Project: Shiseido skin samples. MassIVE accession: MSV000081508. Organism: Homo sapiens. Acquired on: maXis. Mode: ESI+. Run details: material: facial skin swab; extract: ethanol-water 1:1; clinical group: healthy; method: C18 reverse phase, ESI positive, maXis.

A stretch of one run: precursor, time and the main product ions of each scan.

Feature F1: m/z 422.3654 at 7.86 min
Ion m/z & rel. int. \\
205.0382 & 79 \\
218.9268 & 82 \\
338.7986 & 60 \\
342.8423 & 41 \\
348.7985 & 54 \\
360.8479 & 96 \\
401.2724 & 100 \\

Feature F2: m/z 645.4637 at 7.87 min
Ion m/z & rel. int. \\
97.1051 & 48 \\
174.0380 & 44 \\
232.1333 & 46 \\
346.2104 & 43 \\
397.2344 & 52 \\
445.3647 & 36 \\
447.3205 & 55 \\
449.8194 & 40 \\
489.3574 & 35 \\
513.1707 & 37 \\
532.7636 & 36 \\
564.7736 & 40 \\
610.7308 & 47 \\
611.4824 & 42 \\
627.7738 & 40 \\
642.3824 & 63 \\
643.3003 & 44 \\
643.4500 & 100 \\

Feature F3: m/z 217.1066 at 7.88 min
Ion m/z & rel. int. \\
158.1146 & 17 \\
175.9726 & 10 \\
217.1028 & 100 \\

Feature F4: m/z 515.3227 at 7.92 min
Ion m/z & rel. int. \\
199.2344 & 19 \\
204.1753 & 11 \\
210.2302 & 12 \\
281.0880 & 11 \\
311.2587 & 13 \\
322.3283 & 12 \\
361.8354 & 10 \\
422.8062 & 12 \\
455.0938 & 4 \\
458.1792 & 4 \\
468.6895 & 7 \\
473.1186 & 4 \\
478.8129 & 10 \\
504.1581 & 11 \\
513.3770 & 100 \\
515.3155 & 45 \\

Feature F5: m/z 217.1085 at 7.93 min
Ion m/z & rel. int. \\
133.9307 & 73 \\
189.1104 & 86 \\
200.9249 & 100 \\

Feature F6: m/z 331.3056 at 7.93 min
Ion m/z & rel. int. \\
106.9559 & 19 \\
201.1671 & 17 \\
313.0226 & 24 \\
313.2929 & 43 \\
329.1379 & 29 \\
331.3033 & 100 \\

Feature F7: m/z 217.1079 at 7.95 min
Ion m/z & rel. int. \\
174.9803 & 12 \\
201.0251 & 2 \\
217.1043 & 100 \\

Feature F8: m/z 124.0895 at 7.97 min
Ion m/z & rel. int. \\
123.0953 & 24 \\
123.9628 & 6 \\
124.0436 & 6 \\
124.0885 & 100 \\

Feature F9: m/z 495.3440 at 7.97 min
Ion m/z & rel. int. \\
97.1022 & 17 \\
219.8783 & 10 \\
231.1942 & 21 \\
240.9154 & 10 \\
268.9203 & 17 \\
311.2825 & 11 \\
320.8673 & 10 \\
377.2455 & 10 \\
386.8826 & 12 \\
400.8395 & 10 \\
436.2084 & 15 \\
447.2640 & 16 \\
458.8006 & 14 \\
469.8467 & 12 \\
474.9984 & 10 \\
493.2481 & 10 \\
493.3369 & 18 \\
495.3463 & 100 \\

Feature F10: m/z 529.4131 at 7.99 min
Ion m/z & rel. int. \\
189.1625 & 100 \\
215.1826 & 41 \\
310.9861 & 44 \\
311.2881 & 36 \\
331.3206 & 38 \\
356.3127 & 27 \\
422.8194 & 34 \\
448.2766 & 33 \\
470.4263 & 31 \\
479.1905 & 39 \\
486.3695 & 42 \\
487.3593 & 26 \\
488.8194 & 38 \\
510.3791 & 28 \\
516.9065 & 34 \\
526.4041 & 36 \\
526.4893 & 40 \\
527.3887 & 95 \\

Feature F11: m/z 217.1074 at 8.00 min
Ion m/z & rel. int. \\
87.0146 & 100 \\
93.0629 & 98 \\
174.9747 & 100 \\
199.0901 & 93 \\

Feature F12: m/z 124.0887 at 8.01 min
Ion m/z & rel. int. \\
107.0594 & 5 \\
124.0879 & 100 \\

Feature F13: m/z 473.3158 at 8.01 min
Ion m/z & rel. int. \\
119.0861 & 65 \\
125.0965 & 83 \\
195.8860 & 100 \\
215.1399 & 87 \\
233.1721 & 98 \\
259.1690 & 77 \\
299.8873 & 60 \\
324.2806 & 53 \\
389.7772 & 16 \\
398.9016 & 52 \\
420.2514 & 30 \\
426.1828 & 49 \\
450.9657 & 38 \\
454.8672 & 38 \\
458.3998 & 16 \\

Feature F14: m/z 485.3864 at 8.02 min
Ion m/z & rel. int. \\
131.1056 & 16 \\
197.1419 & 11 \\
203.1787 & 14 \\
255.0995 & 9 \\
277.2037 & 5 \\
295.8081 & 9 \\
312.8453 & 11 \\
332.8653 & 8 \\
389.2117 & 12 \\
389.3615 & 11 \\
409.2033 & 11 \\
410.8332 & 9 \\
417.8085 & 5 \\
441.3366 & 8 \\
445.9178 & 6 \\
477.4902 & 7 \\
483.3696 & 28 \\
485.3799 & 100 \\

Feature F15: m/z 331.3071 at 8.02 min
Ion m/z & rel. int. \\
124.0370 & 5 \\
131.0916 & 26 \\
147.0855 & 17 \\
156.1024 & 13 \\
211.1810 & 15 \\
273.8460 & 9 \\
286.2685 & 9 \\
289.0916 & 11 \\
293.3441 & 5 \\
311.2733 & 13 \\
329.1956 & 18 \\
331.3033 & 100 \\

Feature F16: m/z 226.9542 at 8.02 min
Ion m/z & rel. int. \\
107.0473 & 49 \\
158.9655 & 100 \\
170.9973 & 41 \\
190.9342 & 52 \\
200.1571 & 26 \\
211.1034 & 44 \\

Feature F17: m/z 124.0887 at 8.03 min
Ion m/z & rel. int. \\
123.0610 & 4 \\
123.0924 & 12 \\
124.0870 & 100 \\

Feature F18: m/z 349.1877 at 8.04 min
Ion m/z & rel. int. \\
267.2477 & 11 \\
309.8750 & 21 \\
320.8966 & 18 \\
331.3009 & 17 \\
332.2989 & 14 \\
338.8629 & 19 \\
347.2260 & 17 \\
347.2952 & 21 \\
349.1849 & 100 \\

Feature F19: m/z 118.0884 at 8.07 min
Ion m/z & rel. int. \\
98.9624 & 14 \\
118.0877 & 100 \\

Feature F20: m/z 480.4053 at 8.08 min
Ion m/z & rel. int. \\
153.0909 & 11 \\
198.9683 & 9 \\
240.0799 & 6 \\
330.7979 & 8 \\
343.1606 & 9 \\
425.3340 & 13 \\
434.8487 & 5 \\
455.3961 & 5 \\
465.3540 & 7 \\
477.8339 & 7 \\
480.4004 & 100 \\

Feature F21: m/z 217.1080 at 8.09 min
Ion m/z & rel. int. \\
160.0538 & 12 \\
200.9208 & 7 \\
215.0915 & 8 \\
217.1064 & 100 \\

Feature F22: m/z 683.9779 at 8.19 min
Ion m/z & rel. int. \\
280.2652 & 71 \\
303.2907 & 43 \\
319.8337 & 69 \\
354.2897 & 73 \\
363.2137 & 40 \\
376.8534 & 51 \\
377.2184 & 46 \\
399.7943 & 48 \\
415.2419 & 53 \\
417.2523 & 76 \\
428.3807 & 36 \\
456.9834 & 44 \\
478.1933 & 37 \\
527.2993 & 53 \\
534.7897 & 42 \\
659.8879 & 94 \\
680.4609 & 37 \\
683.9758 & 100 \\

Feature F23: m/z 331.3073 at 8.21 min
Ion m/z & rel. int. \\
95.0175 & 68 \\
105.0968 & 22 \\
141.1066 & 100 \\
151.0663 & 49 \\
162.8953 & 50 \\
285.1647 & 50 \\
313.2921 & 46 \\

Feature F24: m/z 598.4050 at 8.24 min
Ion m/z & rel. int. \\
89.0641 & 1 \\
117.0986 & 1 \\
133.0868 & 4 \\
175.1029 & 1 \\
177.1052 & 1 \\
215.1623 & 1 \\
221.1387 & 1 \\
297.3210 & 1 \\
316.2961 & 1 \\
336.2571 & 1 \\
358.7742 & 2 \\
587.3992 & 3 \\
587.9097 & 3 \\
588.4122 & 2 \\
595.3909 & 1 \\
595.9199 & 7 \\
596.4257 & 4 \\
598.3978 & 100 \\

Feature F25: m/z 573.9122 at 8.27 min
Ion m/z & rel. int. \\
87.0511 & 37 \\
133.0829 & 100 \\
155.1758 & 39 \\
177.1151 & 44 \\
215.2053 & 42 \\
221.1412 & 39 \\
232.1267 & 41 \\
308.1130 & 44 \\
380.2127 & 38 \\
385.3692 & 39 \\
404.1003 & 38 \\
439.9081 & 44 \\
510.8304 & 36 \\
527.2983 & 53 \\
553.6328 & 39 \\
565.3766 & 46 \\
571.4180 & 80 \\
573.9118 & 60 \\

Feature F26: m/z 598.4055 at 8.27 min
Ion m/z & rel. int. \\
151.0976 & 7 \\
191.0384 & 11 \\
272.3212 & 8 \\
341.2821 & 5 \\
365.2431 & 8 \\
395.2126 & 4 \\
437.2247 & 4 \\
532.3502 & 12 \\
547.3401 & 2 \\
558.7289 & 8 \\
559.7762 & 5 \\
567.3043 & 4 \\
579.4774 & 8 \\
582.6878 & 7 \\
595.4136 & 11 \\
596.7497 & 8 \\
596.8124 & 8 \\
598.4045 & 100 \\

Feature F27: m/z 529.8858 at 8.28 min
Ion m/z & rel. int. \\
89.0700 & 36 \\
97.1042 & 22 \\
113.1363 & 25 \\
133.0843 & 100 \\
177.1058 & 38 \\
178.1179 & 24 \\
199.1342 & 22 \\
229.1387 & 22 \\
312.9760 & 30 \\
333.1836 & 26 \\
459.3026 & 28 \\
481.2450 & 20 \\
489.7027 & 20 \\
495.4055 & 23 \\
521.3705 & 58 \\
521.8685 & 37 \\
523.2410 & 23 \\
529.8818 & 64 \\

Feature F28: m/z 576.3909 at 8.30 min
Ion m/z & rel. int. \\
125.0953 & 33 \\
128.0799 & 31 \\
137.1416 & 20 \\
185.0844 & 24 \\
254.2875 & 26 \\
276.1214 & 17 \\
348.8554 & 10 \\
369.2573 & 24 \\
420.7679 & 31 \\
477.3707 & 38 \\
481.2824 & 19 \\
521.7419 & 22 \\
526.3241 & 26 \\
534.6670 & 16 \\
551.3021 & 13 \\
557.2842 & 17 \\
574.4968 & 27 \\
576.3909 & 100 \\

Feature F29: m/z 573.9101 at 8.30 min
Ion m/z & rel. int. \\
166.1234 & 89 \\
274.8885 & 46 \\
279.2336 & 74 \\
283.1815 & 48 \\
321.1103 & 38 \\
322.8640 & 69 \\
326.2610 & 51 \\
341.3372 & 45 \\
349.1819 & 51 \\
366.8908 & 45 \\
462.8159 & 58 \\
510.7222 & 41 \\
519.3302 & 100 \\
530.0308 & 36 \\
544.8536 & 10 \\
549.7512 & 55 \\
554.4622 & 47 \\
571.4081 & 30 \\

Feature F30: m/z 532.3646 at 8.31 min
Ion m/z & rel. int. \\
89.0626 & 3 \\
99.1236 & 2 \\
133.0871 & 7 \\
177.1153 & 3 \\
200.0527 & 2 \\
232.1237 & 2 \\
254.1405 & 2 \\
333.1860 & 3 \\
359.2034 & 2 \\
377.2116 & 3 \\
435.2158 & 2 \\
465.2730 & 2 \\
521.3741 & 4 \\
522.3616 & 2 \\
529.8889 & 4 \\
530.3649 & 2 \\
530.3938 & 2 \\
532.3585 & 100 \\

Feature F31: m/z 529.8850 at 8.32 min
Ion m/z & rel. int. \\
96.0460 & 50 \\
166.0917 & 75 \\
175.0980 & 57 \\
177.1130 & 100 \\
188.1034 & 73 \\
199.1297 & 66 \\
211.2395 & 59 \\
253.2867 & 56 \\
305.1618 & 49 \\
324.8080 & 54 \\
421.2321 & 76 \\
441.3180 & 67 \\
494.2831 & 56 \\
513.3787 & 50 \\
521.3555 & 72 \\
522.3582 & 63 \\
525.2896 & 76 \\
528.2673 & 51 \\

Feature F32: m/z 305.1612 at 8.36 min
Ion m/z & rel. int. \\
237.8942 & 5 \\
239.0769 & 5 \\
242.8533 & 3 \\
260.1950 & 4 \\
303.1448 & 12 \\
305.1586 & 100 \\

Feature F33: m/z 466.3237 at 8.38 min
Ion m/z & rel. int. \\
89.0597 & 20 \\
193.1315 & 15 \\
211.0747 & 10 \\
228.2043 & 11 \\
243.1242 & 11 \\
316.1794 & 20 \\
381.1434 & 14 \\
400.8361 & 11 \\
416.2781 & 11 \\
418.8280 & 17 \\
420.7870 & 9 \\
429.3401 & 9 \\
440.0730 & 7 \\
440.7511 & 13 \\
445.3932 & 8 \\
463.3161 & 14 \\
463.8849 & 6 \\
466.3217 & 100 \\

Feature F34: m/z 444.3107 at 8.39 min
Ion m/z & rel. int. \\
107.9655 & 13 \\
149.0436 & 8 \\
226.9460 & 11 \\
292.0029 & 8 \\
353.0570 & 10 \\
360.3190 & 3 \\
376.8971 & 7 \\
437.2314 & 11 \\
441.7903 & 15 \\
444.3041 & 100 \\

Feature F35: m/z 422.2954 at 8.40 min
Ion m/z & rel. int. \\
216.9243 & 26 \\
222.9050 & 12 \\
265.9184 & 5 \\
302.8305 & 21 \\
308.9135 & 20 \\
342.8353 & 5 \\
360.8509 & 29 \\
362.9733 & 19 \\
376.9045 & 6 \\
378.8672 & 16 \\
383.9385 & 5 \\
392.8077 & 17 \\
418.4210 & 16 \\
422.2938 & 100 \\

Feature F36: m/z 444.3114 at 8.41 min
Ion m/z & rel. int. \\
123.1161 & 9 \\
144.1077 & 8 \\
330.8737 & 39 \\
349.8077 & 8 \\
360.3233 & 28 \\
397.1118 & 22 \\
420.1530 & 23 \\
424.3891 & 15 \\
425.8550 & 8 \\
427.2492 & 12 \\
428.8322 & 27 \\
433.3195 & 34 \\
442.3324 & 34 \\
444.3060 & 100 \\

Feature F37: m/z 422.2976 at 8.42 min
Ion m/z & rel. int. \\
222.9034 & 76 \\
240.9161 & 81 \\
292.8452 & 100 \\
308.9047 & 98 \\
328.8131 & 83 \\
360.8377 & 100 \\
376.8863 & 61 \\
378.8575 & 91 \\
420.7837 & 83 \\

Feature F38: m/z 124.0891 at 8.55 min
Ion m/z & rel. int. \\
105.9564 & 3 \\
107.0620 & 3 \\
124.0878 & 100 \\

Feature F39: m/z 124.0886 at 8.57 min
Ion m/z & rel. int. \\
106.0639 & 4 \\
124.0866 & 100 \\

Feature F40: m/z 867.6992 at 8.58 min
Ion m/z & rel. int. \\
305.2454 & 9 \\
309.2812 & 15 \\
311.2861 & 7 \\
312.3062 & 8 \\
485.8121 & 8 \\
560.9915 & 8 \\
583.4227 & 8 \\
587.5510 & 7 \\
782.7390 & 8 \\
786.0049 & 8 \\
814.3287 & 8 \\
815.5582 & 7 \\
864.8052 & 10 \\
865.4939 & 14 \\
865.5395 & 8 \\
865.7046 & 8 \\
866.0463 & 8 \\
867.6893 & 100 \\

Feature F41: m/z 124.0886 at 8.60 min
Ion m/z & rel. int. \\
123.0894 & 5 \\
124.0392 & 12 \\
124.0881 & 100 \\
124.1279 & 4 \\

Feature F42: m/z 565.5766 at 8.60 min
Ion m/z & rel. int. \\
109.1028 & 11 \\
111.0401 & 10 \\
184.8840 & 10 \\
281.2971 & 22 \\
282.2791 & 89 \\
283.2861 & 11 \\
299.3076 & 18 \\
310.3083 & 55 \\
311.3111 & 24 \\
320.2710 & 12 \\
361.8453 & 9 \\
451.3206 & 11 \\
466.3378 & 8 \\
500.7885 & 8 \\
510.8564 & 14 \\
545.7646 & 7 \\
550.7483 & 9 \\
565.5800 & 100 \\

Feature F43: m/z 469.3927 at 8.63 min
Ion m/z & rel. int. \\
282.8240 & 100 \\
298.9026 & 41 \\
367.3889 & 22 \\
380.8263 & 73 \\
420.7962 & 46 \\
423.7908 & 43 \\
428.7816 & 85 \\
440.7939 & 99 \\
452.7496 & 71 \\
467.3784 & 67 \\

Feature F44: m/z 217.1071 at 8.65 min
Ion m/z & rel. int. \\
80.9508 & 8 \\
217.1039 & 100 \\

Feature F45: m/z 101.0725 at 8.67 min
Ion m/z & rel. int. \\
100.0768 & 14 \\
101.0715 & 100 \\

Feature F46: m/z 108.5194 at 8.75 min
Ion m/z & rel. int. \\
99.5128 & 100 \\

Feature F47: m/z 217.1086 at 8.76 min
Ion m/z & rel. int. \\
90.9789 & 89 \\
135.0835 & 76 \\
161.0683 & 81 \\
173.0822 & 85 \\
200.9291 & 100 \\

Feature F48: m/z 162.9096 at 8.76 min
Ion m/z & rel. int. \\
97.0765 & 100 \\
115.9722 & 85 \\

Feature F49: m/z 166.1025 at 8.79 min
Ion m/z & rel. int. \\
85.0400 & 21 \\
106.8482 & 10 \\
107.0492 & 34 \\
125.0827 & 36 \\
166.0987 & 100 \\

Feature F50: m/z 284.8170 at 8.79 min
Ion m/z & rel. int. \\
80.9507 & 19 \\
192.8735 & 23 \\
200.9293 & 19 \\
216.8890 & 24 \\
222.9045 & 28 \\
240.9157 & 100 \\
261.9012 & 28 \\
279.9108 & 47 \\
283.1905 & 35 \\

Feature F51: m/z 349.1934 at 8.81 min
Ion m/z & rel. int. \\
148.0278 & 26 \\
213.0712 & 65 \\
233.0738 & 89 \\
291.0556 & 100 \\
302.8180 & 29 \\
315.1891 & 50 \\
332.7917 & 61 \\

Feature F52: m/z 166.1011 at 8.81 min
Ion m/z & rel. int. \\
124.0863 & 100 \\
125.0813 & 56 \\
126.0867 & 64 \\
148.0872 & 37 \\
150.0191 & 49 \\

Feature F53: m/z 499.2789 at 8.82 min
Ion m/z & rel. int. \\
158.9661 & 10 \\
242.8603 & 7 \\
261.1338 & 8 \\
284.8132 & 12 \\
302.8273 & 4 \\
322.8812 & 6 \\
356.8936 & 7 \\
365.1954 & 6 \\
368.9791 & 7 \\
386.8717 & 7 \\
392.7930 & 5 \\
436.8610 & 8 \\
458.0020 & 1 \\
482.2466 & 3 \\
482.9850 & 8 \\
497.4038 & 9 \\
499.2792 & 100 \\

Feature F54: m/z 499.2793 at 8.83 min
Ion m/z & rel. int. \\
101.0710 & 16 \\
158.9689 & 33 \\
158.9944 & 27 \\
284.8139 & 13 \\
287.8850 & 18 \\
300.8878 & 15 \\
340.8838 & 13 \\
390.7592 & 18 \\
392.2234 & 18 \\
418.8265 & 14 \\
436.8547 & 16 \\
439.7566 & 19 \\
454.8581 & 16 \\
481.8760 & 20 \\
482.7542 & 15 \\
497.2621 & 14 \\
497.3831 & 17 \\
499.2740 & 100 \\

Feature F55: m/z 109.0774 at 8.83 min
Ion m/z & rel. int. \\
109.0770 & 100 \\

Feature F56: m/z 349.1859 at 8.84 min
Ion m/z & rel. int. \\
184.9764 & 14 \\
279.9163 & 9 \\
349.1857 & 100 \\

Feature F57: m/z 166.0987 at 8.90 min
Ion m/z & rel. int. \\
124.0885 & 34 \\
148.0878 & 44 \\
166.1013 & 100 \\

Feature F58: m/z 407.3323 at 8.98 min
Ion m/z & rel. int. \\
230.8978 & 100 \\
240.9661 & 42 \\
245.1038 & 58 \\
278.9139 & 85 \\
291.9801 & 43 \\
299.0724 & 67 \\
300.8946 & 72 \\
361.8207 & 66 \\
380.8409 & 81 \\

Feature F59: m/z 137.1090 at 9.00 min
Ion m/z & rel. int. \\
118.9613 & 100 \\
137.1086 & 67 \\

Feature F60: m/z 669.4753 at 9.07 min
Ion m/z & rel. int. \\
99.0758 & 12 \\
173.1479 & 14 \\
196.1312 & 9 \\
222.9005 & 8 \\
297.9960 & 14 \\
381.2464 & 8 \\
404.8351 & 10 \\
429.2971 & 10 \\
482.7605 & 8 \\
500.7921 & 8 \\
534.3810 & 11 \\
558.8061 & 9 \\
580.7084 & 9 \\
603.6474 & 10 \\
622.4501 & 10 \\
666.9864 & 19 \\
667.4724 & 10 \\
669.4708 & 100 \\

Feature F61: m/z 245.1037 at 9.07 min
Ion m/z & rel. int. \\
82.9340 & 5 \\
124.0901 & 23 \\
148.0851 & 22 \\
173.0908 & 4 \\
226.9734 & 17 \\
245.1024 & 100 \\

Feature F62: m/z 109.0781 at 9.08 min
Ion m/z & rel. int. \\
99.5122 & 12 \\
109.0778 & 100 \\

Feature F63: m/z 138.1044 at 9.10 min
Ion m/z & rel. int. \\
96.0698 & 10 \\
138.1025 & 100 \\

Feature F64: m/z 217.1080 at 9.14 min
Ion m/z & rel. int. \\
80.9508 & 19 \\
90.9783 & 19 \\
172.9135 & 2 \\
200.9289 & 6 \\
217.1047 & 100 \\

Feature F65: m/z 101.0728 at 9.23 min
Ion m/z & rel. int. \\
101.0710 & 100 \\
101.1049 & 11 \\

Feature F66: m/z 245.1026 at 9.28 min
Ion m/z & rel. int. \\
124.0847 & 25 \\
172.1099 & 6 \\
175.1225 & 15 \\
243.1207 & 17 \\
245.1016 & 100 \\

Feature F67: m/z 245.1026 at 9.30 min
Ion m/z & rel. int. \\
90.9825 & 21 \\
107.9692 & 35 \\
124.0878 & 10 \\
185.1315 & 17 \\
205.1473 & 15 \\
220.8223 & 4 \\
245.1010 & 100 \\

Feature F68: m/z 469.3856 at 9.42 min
Ion m/z & rel. int. \\
182.9762 & 16 \\
201.0896 & 19 \\
206.9659 & 9 \\
273.1225 & 21 \\
284.9145 & 10 \\
345.8261 & 13 \\
347.0042 & 9 \\
352.1124 & 4 \\
362.8250 & 9 \\
398.8640 & 8 \\
422.7940 & 9 \\
423.8132 & 14 \\
448.9745 & 6 \\
469.3819 & 100 \\

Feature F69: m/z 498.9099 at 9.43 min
Ion m/z & rel. int. \\
216.9265 & 57 \\
226.9521 & 100 \\
228.1218 & 20 \\
240.9253 & 36 \\
256.9019 & 23 \\
284.8155 & 13 \\
322.8701 & 54 \\
330.8820 & 5 \\
340.8824 & 38 \\
344.7704 & 23 \\
362.9242 & 21 \\
390.8591 & 37 \\
403.8445 & 11 \\
436.8571 & 23 \\

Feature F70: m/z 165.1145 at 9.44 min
Ion m/z & rel. int. \\
121.0785 & 4 \\
124.0880 & 32 \\
165.1165 & 100 \\

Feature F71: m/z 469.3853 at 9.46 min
Ion m/z & rel. int. \\
158.9643 & 4 \\
210.8645 & 9 \\
255.0998 & 6 \\
262.8708 & 9 \\
287.1749 & 9 \\
322.8716 & 11 \\
344.8165 & 5 \\
352.8003 & 11 \\
356.9290 & 8 \\
363.9849 & 7 \\
400.9891 & 13 \\
402.8347 & 9 \\
422.7885 & 25 \\
441.8006 & 13 \\
449.9823 & 11 \\
452.4212 & 10 \\
469.3795 & 100 \\

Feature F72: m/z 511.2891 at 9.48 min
Ion m/z & rel. int. \\
142.9382 & 100 \\
144.9335 & 16 \\
160.9449 & 31 \\
273.9232 & 13 \\
280.9144 & 14 \\
287.1748 & 18 \\
301.8512 & 16 \\
322.9030 & 21 \\
343.0324 & 19 \\
364.8195 & 25 \\
373.1751 & 14 \\
378.8647 & 16 \\
398.8296 & 16 \\
422.7772 & 18 \\
469.0794 & 14 \\
469.4398 & 20 \\
470.3655 & 22 \\
511.2867 & 43 \\

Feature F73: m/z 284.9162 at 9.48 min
Ion m/z & rel. int. \\
80.9487 & 99 \\
90.9962 & 94 \\
102.0914 & 100 \\
216.9249 & 66 \\
218.9133 & 57 \\
219.0951 & 70 \\
222.9138 & 11 \\
240.8519 & 52 \\
240.9208 & 66 \\
283.1150 & 93 \\
283.2788 & 83 \\

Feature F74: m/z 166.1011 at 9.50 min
Ion m/z & rel. int. \\
124.0881 & 20 \\
125.0766 & 18 \\
149.0821 & 28 \\
155.0899 & 2 \\
166.1011 & 100 \\
